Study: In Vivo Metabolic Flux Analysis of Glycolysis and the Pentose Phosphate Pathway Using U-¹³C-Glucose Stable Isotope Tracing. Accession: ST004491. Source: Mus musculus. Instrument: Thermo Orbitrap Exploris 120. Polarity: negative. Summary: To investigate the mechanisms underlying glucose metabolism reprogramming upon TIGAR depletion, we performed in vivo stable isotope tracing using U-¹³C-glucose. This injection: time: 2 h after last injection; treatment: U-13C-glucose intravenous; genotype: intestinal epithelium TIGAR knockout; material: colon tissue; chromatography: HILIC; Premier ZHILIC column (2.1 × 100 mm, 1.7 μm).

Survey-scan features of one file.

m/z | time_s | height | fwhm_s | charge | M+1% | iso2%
192.9114 | 454 | 3.7e5 | 3 | - | - | -
176.8953 | 455 | 3.2e5 | 2 | - | - | -
134.8947 | 457 | 9.3e5 | 3 | - | - | -
114.9341 | 457 | 5.6e5 | 48 | - | - | -
176.8953 | 457 | 3.3e5 | 2 | - | - | -
192.9114 | 458 | 3.9e5 | 1 | - | - | -
176.8953 | 458 | 3.3e5 | 1 | - | - | -
112.0517 | 460 | 7.2e5 | 7 | - | - | -
134.0472 | 460 | 2.8e5 | 21 | - | - | -
99.9257 | 460 | 2.3e5 | 12 | - | - | -
191.9838 | 460 | 6.8e5 | 6 | - | - | -
89.0244 | 460 | 5.3e5 | 6 | - | - | -
118.9269 | 461 | 3.0e5 | 4 | - | - | -
238.9688 | 463 | 3.0e5 | 126 | - | - | -
89.0244 | 463 | 4.7e5 | 4 | - | - | -
211.9292 | 464 | 2.2e5 | 29 | - | - | -
176.8952 | 464 | 3.0e5 | 1 | - | - | -
192.9114 | 465 | 3.3e5 | 3 | - | - | -
136.8920 | 465 | 2.4e5 | 1 | - | - | -
117.9287 | 465 | 1.1e6 | 1 | - | - | -
199.8510 | 465 | 2.3e5 | 7 | - | - | -
218.9583 | 466 | 2.8e5 | 99 | - | - | -
217.8539 | 466 | 1.1e6 | 67 | - | - | -
89.0244 | 466 | 5.0e5 | 2 | - | - | -
176.8953 | 466 | 3.0e5 | 2 | - | - | -
235.9788 | 467 | 2.8e5 | 131 | - | - | -
99.9257 | 467 | 2.4e5 | 8 | - | - | -
89.0244 | 468 | 4.9e5 | 1 | - | - | -
176.8953 | 469 | 2.8e5 | 2 | - | - | -
89.0244 | 469 | 5.0e5 | 3 | - | - | -
192.9114 | 470 | 3.3e5 | 2 | - | - | -
98.9490 | 470 | 2.7e5 | 4 | - | - | -
176.8953 | 471 | 2.9e5 | 4 | - | - | -
134.0472 | 472 | 2.1e5 | 1 | - | - | -
78.9590 | 472 | 2.7e5 | 12 | - | - | -
578.9008 | 472 | 3.1e5 | 34 | 1 | 22 | 11
117.9287 | 472 | 1.2e6 | 9 | - | - | -
134.0472 | 472 | 2.4e5 | 6 | - | - | -
190.9860 | 473 | 3.2e5 | 19 | 1 | 8 | -
89.0244 | 473 | 4.7e5 | 2 | - | - | -
99.9257 | 474 | 2.4e5 | 8 | - | - | -
201.0255 | 475 | 5.9e5 | 27 | - | - | -
89.0244 | 476 | 4.7e5 | 3 | - | - | -
118.9269 | 476 | 3.1e5 | 19 | - | - | -
199.8510 | 477 | 2.4e5 | 7 | - | - | -
176.8953 | 479 | 2.8e5 | 14 | - | - | -
134.0472 | 479 | 2.3e5 | 1 | 1 | 14 | -
112.0517 | 479 | 6.5e5 | 3 | - | - | -
117.9287 | 480 | 1.1e6 | 5 | - | - | -
134.0472 | 482 | 2.4e5 | 5 | - | - | -
98.9490 | 482 | 3.1e5 | 14 | - | - | -
192.9114 | 482 | 2.9e5 | 5 | - | - | -
217.8539 | 482 | 1.1e6 | 31 | - | - | -
89.0244 | 482 | 4.6e5 | 2 | - | - | -
134.0472 | 484 | 2.3e5 | 2 | - | - | -
192.9114 | 485 | 2.6e5 | 2 | - | - | -
154.9474 | 486 | 2.3e5 | 18 | - | - | -
201.0255 | 487 | 5.1e5 | 1 | - | - | -
199.8510 | 487 | 2.5e5 | 32 | - | - | -
134.0472 | 487 | 2.4e5 | 3 | - | - | -
89.0244 | 487 | 4.2e5 | 3 | - | - | -
211.9193 | 487 | 3.3e5 | 69 | - | - | -
211.9292 | 488 | 2.2e5 | 38 | - | - | -
191.9838 | 488 | 5.9e5 | 6 | - | - | -
201.0255 | 489 | 5.4e5 | 22 | - | - | -
168.9894 | 489 | 7.3e5 | 6 | - | - | -
195.9058 | 489 | 6.9e5 | 38 | - | - | -
117.9287 | 490 | 1.1e6 | 8 | - | - | -
192.9114 | 490 | 2.7e5 | 32 | - | - | -
114.9343 | 490 | 4.9e5 | 1 | - | - | -
89.0244 | 491 | 4.5e5 | 2 | - | - | -
112.0517 | 492 | 6.5e5 | 6 | - | - | -
141.0171 | 492 | 5.8e5 | 3 | - | - | -
118.9269 | 492 | 3.3e5 | 13 | - | - | -
89.0244 | 492 | 4.2e5 | 2 | - | - | -
134.0472 | 493 | 2.4e5 | 7 | 1 | 11 | -
190.9860 | 493 | 3.0e5 | 9 | 1 | 9 | -
136.8920 | 495 | 3.3e5 | 2 | - | - | -
191.9838 | 495 | 5.4e5 | 12 | - | - | -
405.8917 | 495 | 2.4e5 | 120 | - | - | -
168.9894 | 495 | 7.5e5 | 5 | - | - | -
117.9287 | 496 | 1.2e6 | 6 | - | - | -
98.9490 | 496 | 3.3e5 | 4 | - | - | -
141.0169 | 496 | 6.3e5 | 4 | - | - | -
89.0244 | 497 | 4.0e5 | 4 | - | - | -
112.0517 | 497 | 6.9e5 | 7 | - | - | -
134.0472 | 497 | 2.3e5 | 4 | 1 | 10 | -
406.8894 | 497 | 2.3e5 | 126 | - | - | -
117.9287 | 498 | 1.1e6 | 3 | - | - | -
89.0244 | 499 | 4.2e5 | 5 | - | - | -
117.9287 | 501 | 1.1e6 | 5 | - | - | -
190.9860 | 501 | 2.7e5 | 4 | - | - | -
98.9490 | 502 | 3.7e5 | 6 | - | - | -
141.0169 | 503 | 6.5e5 | 11 | - | - | -
158.9391 | 503 | 1.1e6 | 54 | - | - | -
89.0244 | 504 | 4.0e5 | 3 | - | - | -
98.9490 | 504 | 3.3e5 | 2 | - | - | -
134.0472 | 505 | 2.4e5 | 7 | - | - | -
190.9860 | 505 | 2.6e5 | 13 | 1 | 7 | -
98.9490 | 506 | 3.6e5 | 3 | - | - | -
